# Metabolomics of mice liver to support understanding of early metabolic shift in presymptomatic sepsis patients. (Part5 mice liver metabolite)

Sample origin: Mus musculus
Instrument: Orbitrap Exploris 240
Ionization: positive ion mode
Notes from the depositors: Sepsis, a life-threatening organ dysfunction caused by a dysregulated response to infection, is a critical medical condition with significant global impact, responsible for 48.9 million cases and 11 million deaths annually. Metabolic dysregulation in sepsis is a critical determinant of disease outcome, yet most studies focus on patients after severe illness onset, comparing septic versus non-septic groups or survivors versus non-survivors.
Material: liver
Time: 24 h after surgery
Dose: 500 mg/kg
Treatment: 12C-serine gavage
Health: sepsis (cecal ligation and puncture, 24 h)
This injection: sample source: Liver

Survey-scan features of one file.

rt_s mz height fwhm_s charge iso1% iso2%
281 69.045 4.4e5 10 - - -
282 252.123 1.6e5 10 1 15 -
282 291.648 9.8e4 3 - - -
282 303.166 1.7e5 3 - - -
282 96.044 1.5e5 30 - - -
283 202.004 2.8e5 4 - - -
283 260.197 2.0e5 3 - - -
283 79.042 1.8e5 3 - - -
283 250.144 1.8e5 8 1 14 -
283 222.980 1.4e5 3 - - -
283 204.002 1.3e5 4 - - -
283 368.910 1.3e5 2 - - -
283 145.037 1.3e5 2 - - -
284 215.139 2.8e5 3 1 14 -
285 294.181 6.6e5 3 1 16 -
286 500.319 1.3e5 2 - - -
287 443.801 2.1e5 2 2 42 -
287 377.197 1.6e5 3 - - -
287 300.084 4.9e5 3 - - -
287 303.145 3.7e5 4 1 18 -
287 166.072 2.3e5 3 - - -
287 202.107 1.7e5 3 - - -
287 233.113 1.4e5 4 - - -
288 74.096 3.2e5 13 - - -
288 97.028 2.5e5 3 - - -
288 227.032 1.1e5 3 - - -
288 177.076 9.8e4 10 - - -
288 89.071 7.6e4 158 - - -
289 72.044 8.8e4 12 - - -
289 245.161 3.4e5 2 - - -
289 236.128 3.3e5 12 1 14 -
289 408.711 2.3e5 3 - - -
289 229.155 7.5e4 4 - - -
290 156.138 1.7e5 4 - - -
291 238.093 4.1e5 3 - - -
291 215.103 1.1e5 4 - - -
291 260.075 1.1e5 2 - - -
291 416.262 7.5e4 2 - - -
292 386.113 2.0e5 3 - - -
292 217.068 9.6e4 13 - - -
